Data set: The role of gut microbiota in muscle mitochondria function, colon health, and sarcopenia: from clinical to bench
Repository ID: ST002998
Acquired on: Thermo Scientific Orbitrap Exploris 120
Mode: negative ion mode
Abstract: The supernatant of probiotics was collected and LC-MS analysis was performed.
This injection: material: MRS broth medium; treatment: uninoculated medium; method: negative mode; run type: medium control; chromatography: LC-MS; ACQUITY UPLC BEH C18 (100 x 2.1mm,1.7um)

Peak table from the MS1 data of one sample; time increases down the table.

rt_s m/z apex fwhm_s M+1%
71 487.1 4.9e5 5 -
71 361.1 4.9e5 5 -
71 396.1 3.2e5 7 -
71 453.1 6.2e4 6 -
71 465.1 6.0e4 5 -
71 432.1 5.1e4 3 -
72 331.1 1.2e6 6 -
72 284.1 5.1e5 9 -
72 411.1 5.0e5 8 -
72 255.2 5.0e5 3 -
72 479.2 2.1e5 6 -
72 448.1 1.9e5 9 -
72 381.1 1.8e5 9 -
72 553.2 8.4e4 8 -
72 452.1 6.9e4 7 -
72 439.2 6.5e4 6 -
72 524.3 1.8e5 5 -
72 339.1 1.3e5 14 -
72 435.1 1.2e5 7 -
72 504.3 1.2e5 5 -
72 459.2 1.0e5 5 -
72 427.1 5.9e4 8 -
73 347.1 3.9e5 5 -
73 224.1 2.6e5 6 -
73 521.2 2.5e5 5 -
73 124.0 1.2e5 4 -
74 133.0 8.7e5 9 -
74 253.1 3.9e5 7 -
74 356.3 2.7e5 4 -
74 355.1 2.3e5 6 -
74 408.0 2.1e5 4 -
74 246.1 1.8e5 7 -
74 103.0 1.6e5 9 -
74 321.1 1.5e5 4 -
74 397.1 1.3e5 6 -
74 410.1 1.0e5 9 -
74 424.1 6.7e4 8 -
74 184.1 1.1e6 5 -
74 376.2 4.5e5 11 -
74 255.2 4.4e5 4 -
74 277.1 2.3e5 9 -
75 205.0 8.2e5 3 -
76 140.0 9.1e5 7 -
76 291.1 7.8e5 11 -
76 146.0 7.7e5 13 -
76 929.5 2.2e5 10 -
76 413.1 2.0e5 2 -
76 412.2 1.6e5 3 -
76 845.5 1.0e5 4 -
76 276.1 1.2e6 7 -
76 378.1 6.6e5 3 -
76 405.1 4.4e5 5 -
76 409.1 3.7e5 7 -
76 305.1 3.4e5 7 -
77 303.1 7.4e5 5 -
77 259.0 4.8e5 10 -
78 199.0 1.3e6 12 -
78 172.0 1.1e6 5 -
78 377.1 5.6e5 4 -
78 328.1 3.6e5 5 -
78 187.0 3.5e5 5 -
78 314.1 1.6e6 6 -
78 482.1 1.5e6 5 -
78 212.0 1.1e6 10 -
78 300.0 8.5e5 5 -
78 110.0 6.6e5 7 -
78 84.0 5.1e5 6 -
78 421.1 4.0e5 6 -
78 153.0 3.3e5 7 -
79 214.0 5.2e5 4 -
79 401.1 4.4e5 6 -
79 108.9 3.1e5 10 -
79 70.2 2.7e5 4 -
80 169.1 1.2e6 5 -
80 306.1 1.5e6 7 -
81 889.5 2.8e5 9 -
81 151.0 2.0e5 3 -
82 292.1 7.8e5 8 -
82 973.5 4.9e5 5 50
82 797.4 2.7e5 4 -
82 799.4 2.0e5 3 -
82 287.1 9.9e5 6 -
82 251.0 3.1e5 11 -
83 94.9 1.4e6 10 -
83 234.1 1.2e6 5 -
83 84.0 4.3e5 5 -
83 96.9 3.2e5 3 -
83 298.1 2.5e5 3 -
83 294.1 2.0e5 4 -
84 217.0 9.1e5 9 -
84 228.0 8.6e5 5 -
84 231.0 7.8e5 5 -
84 367.1 7.0e5 6 -
84 226.1 5.4e5 5 -
84 273.1 4.7e5 5 -
84 411.1 4.5e5 5 -
84 1017.5 4.0e5 4 38
84 148.0 3.9e5 3 -
84 841.4 3.7e5 5 -
84 527.3 2.5e5 3 -
84 204.0 2.3e5 3 -
84 933.5 2.2e5 5 -
84 371.1 2.1e5 4 -
84 271.1 1.7e6 5 -
84 299.1 1.7e6 10 -
84 317.1 9.7e5 8 -
84 269.1 8.4e5 4 -
84 301.1 5.6e5 3 -
84 183.0 5.6e5 5 -
84 284.1 5.4e5 3 -
84 357.0 4.9e5 5 -
84 260.1 3.9e5 5 -
84 316.1 3.7e5 5 -
84 319.1 3.4e5 4 -
84 210.0 2.4e5 4 -
84 208.1 2.3e5 3 -
84 322.1 2.2e5 3 -
84 335.1 2.1e5 3 -
84 1019.5 1.9e5 3 -
85 194.0 1.5e6 5 -
85 173.0 1.0e6 3 -
85 394.1 1.0e6 5 -
85 220.1 9.7e5 5 -
85 242.0 7.8e5 6 -
85 125.0 6.8e5 3 -
85 150.1 5.2e5 3 -
85 358.1 5.0e5 8 -
85 258.1 4.8e5 4 -
85 396.1 4.3e5 9 -
85 79.0 4.3e5 15 -
85 263.1 3.8e5 4 -
85 288.1 3.5e5 4 -
85 399.1 2.1e5 5 -
86 99.0 9.5e5 15 -
86 75.5 4.2e5 5 -
86 121.0 2.6e5 71 -
87 255.2 4.4e5 5 -
87 123.0 1.8e5 11 -
88 196.0 1.1e6 5 -
88 157.0 1.0e6 7 -
88 503.2 9.2e5 4 -
88 246.1 8.0e5 5 -
88 583.2 7.9e5 4 -
88 428.1 9.5e5 5 -
88 468.2 7.1e5 4 48
88 354.1 6.3e5 6 -
88 210.1 3.6e5 9 -
88 92.0 3.5e5 5 -
88 222.1 2.5e5 5 -
89 198.1 1.3e6 6 -
89 356.1 1.1e6 5 -
89 524.2 9.9e5 6 -
89 424.1 6.1e5 3 -
89 180.1 4.9e5 8 -
89 383.2 3.2e5 3 -
89 126.0 2.4e5 11 -
90 398.2 1.6e6 5 -
90 270.1 1.6e6 7 -
90 271.2 1.5e6 5 -
90 237.1 1.4e6 5 -
90 84.0 1.3e6 6 -
90 400.1 1.1e6 5 -
90 73.0 7.7e5 31 -
90 350.1 7.4e5 4 -
90 434.1 5.9e5 4 -
90 203.1 5.9e5 5 -
90 221.1 5.3e5 13 -
90 204.1 5.3e5 6 -
90 100.0 4.6e5 9 -
90 74.1 2.8e5 7 -
90 342.2 2.8e5 8 -
90 382.1 1.7e5 3 -
90 263.1 1.7e6 5 -
90 105.0 1.6e6 13 -
90 397.1 7.0e5 5 -
90 175.0 6.3e5 7 -
90 348.1 5.4e5 5 -
90 419.1 3.4e5 4 -
90 208.0 2.4e5 5 -
90 510.2 1.7e5 4 -
90 219.1 1.7e5 12 -
90 323.1 1.6e5 5 -
91 456.2 9.8e5 5 -
91 436.1 6.9e5 6 -
91 444.1 4.9e5 3 -
91 463.2 4.9e5 4 -
91 609.3 2.8e5 6 -
91 297.1 2.5e5 4 -
91 333.1 2.4e5 3 -
91 429.1 2.3e5 4 -
91 224.1 1.6e5 7 -
92 343.1 3.0e5 6 -
92 274.1 7.1e5 4 -
92 335.1 2.6e5 5 -
92 120.0 2.5e5 3 -
92 491.1 2.4e5 3 -
92 442.1 2.2e5 3 -
92 261.1 1.6e5 9 -
92 508.2 1.1e5 5 -
93 290.1 7.4e5 5 -
